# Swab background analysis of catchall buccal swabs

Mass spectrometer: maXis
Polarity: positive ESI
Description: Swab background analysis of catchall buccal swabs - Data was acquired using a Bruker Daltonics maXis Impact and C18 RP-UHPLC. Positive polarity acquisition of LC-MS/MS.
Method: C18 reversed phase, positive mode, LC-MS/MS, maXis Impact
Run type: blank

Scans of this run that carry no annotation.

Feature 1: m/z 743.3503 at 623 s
103.077: 15.2
151.084: 8.7
237.077: 11.2
255.137: 10.2
281.048: 8.7
508.307: 10.7
585.891: 9.0
687.269: 9.0
713.493: 11.2
743.349: 100.0

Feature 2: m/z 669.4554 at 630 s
129.071: 8.6
300.071: 9.3
307.262: 17.4
309.281: 30.9
310.280: 17.8
438.264: 9.0
551.464: 10.1
643.241: 10.5
667.408: 9.2
669.456: 100.0

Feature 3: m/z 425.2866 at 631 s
90.069: 8.6
103.080: 11.3
117.069: 7.5
172.096: 17.1
173.101: 12.2
184.059: 7.5
218.078: 7.8
281.169: 7.3
423.233: 8.2
425.288: 100.0

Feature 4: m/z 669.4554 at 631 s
80.951: 15.8
117.095: 10.2
147.105: 11.6
269.248: 11.1
308.265: 26.0
309.277: 15.6
612.913: 10.2
634.421: 11.2
667.399: 21.6
669.456: 100.0

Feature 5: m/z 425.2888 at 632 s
101.063: 10.6
105.035: 9.9
123.115: 8.3
158.094: 8.3
160.120: 8.5
172.098: 13.6
173.135: 9.3
217.108: 7.6
423.252: 12.2
425.287: 100.0

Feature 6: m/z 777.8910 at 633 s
103.075: 100.0
145.078: 37.5
147.105: 43.6
149.045: 42.3
225.045: 39.5
239.092: 54.8
251.057: 36.3
299.072: 60.9
355.074: 39.9
398.126: 37.9

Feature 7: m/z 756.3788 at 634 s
103.076: 100.0
117.072: 29.8
147.103: 46.8
151.086: 28.2
221.088: 24.5
225.044: 26.6
239.098: 67.8
407.224: 30.9
430.095: 31.6
702.319: 25.5

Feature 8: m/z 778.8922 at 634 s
103.075: 65.6
145.072: 40.1
147.052: 46.9
147.104: 100.0
177.113: 33.7
191.080: 39.4
225.043: 62.7
355.073: 29.4
759.383: 29.0
760.299: 27.6

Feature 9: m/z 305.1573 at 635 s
105.049: 7.3
140.987: 7.7
148.088: 7.6
151.101: 6.9
161.075: 8.1
173.137: 9.6
196.077: 8.0
235.092: 6.9
303.146: 16.9
305.159: 100.0

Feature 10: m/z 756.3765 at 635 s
103.076: 100.0
147.046: 43.3
147.100: 81.0
151.086: 43.3
173.097: 57.1
195.107: 42.5
225.045: 41.8
239.101: 44.0
281.057: 43.3
341.021: 44.8

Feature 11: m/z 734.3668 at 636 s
103.075: 100.0
147.101: 50.1
149.047: 27.3
151.087: 33.9
167.057: 30.3
189.097: 37.5
207.031: 33.9
225.047: 37.7
249.081: 45.2
299.066: 30.9

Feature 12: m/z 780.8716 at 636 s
103.078: 20.0
173.099: 15.6
221.082: 12.5
239.093: 19.8
319.185: 10.7
332.404: 11.0
389.219: 16.1
415.209: 11.7
597.308: 10.9
780.868: 100.0

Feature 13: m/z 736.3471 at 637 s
103.075: 8.4
129.079: 7.2
147.069: 6.3
147.101: 8.5
151.094: 6.0
167.053: 7.3
225.042: 6.6
239.096: 8.3
733.348: 6.8
736.342: 100.0

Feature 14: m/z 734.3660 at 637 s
103.076: 65.9
115.075: 50.4
145.069: 49.1
147.104: 69.9
149.044: 45.6
151.091: 52.6
189.097: 51.8
225.046: 100.0
359.036: 52.6
691.409: 54.4

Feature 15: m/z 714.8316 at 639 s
103.075: 10.6
147.100: 4.1
149.045: 4.2
167.059: 4.4
221.087: 5.2
231.133: 3.7
235.154: 3.2
239.097: 3.6
389.210: 3.5
714.832: 100.0

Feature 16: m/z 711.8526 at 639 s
103.076: 100.0
147.047: 36.5
147.101: 54.2
149.045: 44.9
207.029: 39.7
209.011: 28.5
225.042: 42.9
226.045: 34.6
691.917: 31.4
711.853: 31.4

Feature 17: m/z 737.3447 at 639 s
103.075: 17.9
104.080: 11.3
225.046: 8.6
431.206: 11.4
469.706: 8.3
611.292: 8.4
641.335: 10.4
647.436: 9.4
667.078: 8.6
737.342: 100.0

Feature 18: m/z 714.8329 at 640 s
147.073: 5.1
147.102: 9.0
149.051: 5.0
221.086: 6.1
239.092: 7.7
243.126: 5.0
647.428: 5.2
659.301: 5.3
707.384: 5.1
714.830: 100.0

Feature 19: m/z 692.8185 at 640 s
103.078: 5.2
149.046: 6.0
207.094: 5.8
225.040: 6.3
239.094: 8.1
283.046: 5.0
305.149: 5.6
341.077: 4.9
597.253: 5.0
692.816: 100.0

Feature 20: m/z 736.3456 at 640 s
103.077: 29.2
647.430: 20.4
691.410: 17.7
691.898: 20.6
691.936: 20.0
692.913: 19.2
693.427: 17.1
693.927: 17.1
722.372: 17.5
736.346: 100.0

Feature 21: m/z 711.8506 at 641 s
103.076: 100.0
122.107: 54.5
147.074: 49.2
149.050: 80.3
167.056: 86.4
208.050: 50.0
645.241: 53.8
647.432: 66.7
699.253: 51.5
711.847: 48.5

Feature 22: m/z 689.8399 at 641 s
103.077: 72.7
149.054: 74.6
221.086: 70.0
225.050: 70.9
228.047: 80.0
239.097: 74.6
299.066: 90.0
451.267: 69.1
642.270: 56.3
686.443: 100.0

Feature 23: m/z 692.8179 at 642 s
103.077: 11.0
193.104: 6.2
226.054: 6.6
237.084: 6.8
239.097: 19.6
246.123: 6.5
281.050: 8.2
671.255: 6.9
689.832: 6.1
692.815: 100.0

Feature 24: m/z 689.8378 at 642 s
103.024: 40.6
103.077: 100.0
149.047: 40.6
167.059: 64.1
195.050: 38.2
221.084: 42.9
225.041: 49.4
227.039: 85.9
239.096: 80.6
640.024: 41.2

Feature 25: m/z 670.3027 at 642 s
149.043: 8.8
169.055: 10.1
255.083: 7.6
271.119: 7.3
296.107: 7.9
309.299: 7.4
319.176: 7.3
658.300: 8.9
668.413: 7.1
670.302: 100.0

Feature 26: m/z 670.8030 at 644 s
103.078: 26.4
147.100: 11.3
149.049: 8.7
167.058: 18.4
224.074: 8.6
239.093: 15.4
299.065: 11.9
651.594: 13.5
652.585: 10.1
670.803: 100.0

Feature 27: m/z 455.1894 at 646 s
109.108: 9.7
158.967: 8.4
194.083: 6.7
198.134: 9.1
308.904: 6.5
388.290: 6.3
409.315: 6.9
453.219: 7.2
453.389: 6.7
455.189: 100.0

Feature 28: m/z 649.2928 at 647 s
167.052: 13.3
172.095: 17.7
233.188: 19.1
239.095: 16.6
263.112: 16.0
271.164: 13.7
387.327: 20.4
481.305: 16.8
647.435: 22.4
649.292: 100.0

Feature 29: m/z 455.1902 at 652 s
101.059: 5.9
223.018: 4.9
223.137: 5.2
233.184: 4.7
241.003: 4.8
287.012: 4.4
319.152: 5.0
411.268: 5.2
452.248: 5.1
455.188: 100.0

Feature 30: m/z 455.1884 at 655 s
185.134: 7.5
193.092: 6.9
222.047: 6.9
315.200: 6.4
351.050: 7.3
362.386: 9.1
373.218: 6.4
452.266: 8.0
453.355: 9.2
455.186: 100.0

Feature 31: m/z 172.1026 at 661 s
58.010: 4.8
86.060: 5.7
87.047: 100.0
88.051: 10.6
93.056: 4.6
112.080: 15.9
118.060: 10.8
126.852: 5.3
133.090: 5.0
157.088: 6.6

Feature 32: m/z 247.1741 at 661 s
107.064: 12.7
124.091: 100.0
125.093: 8.5
148.092: 23.6
165.119: 7.5
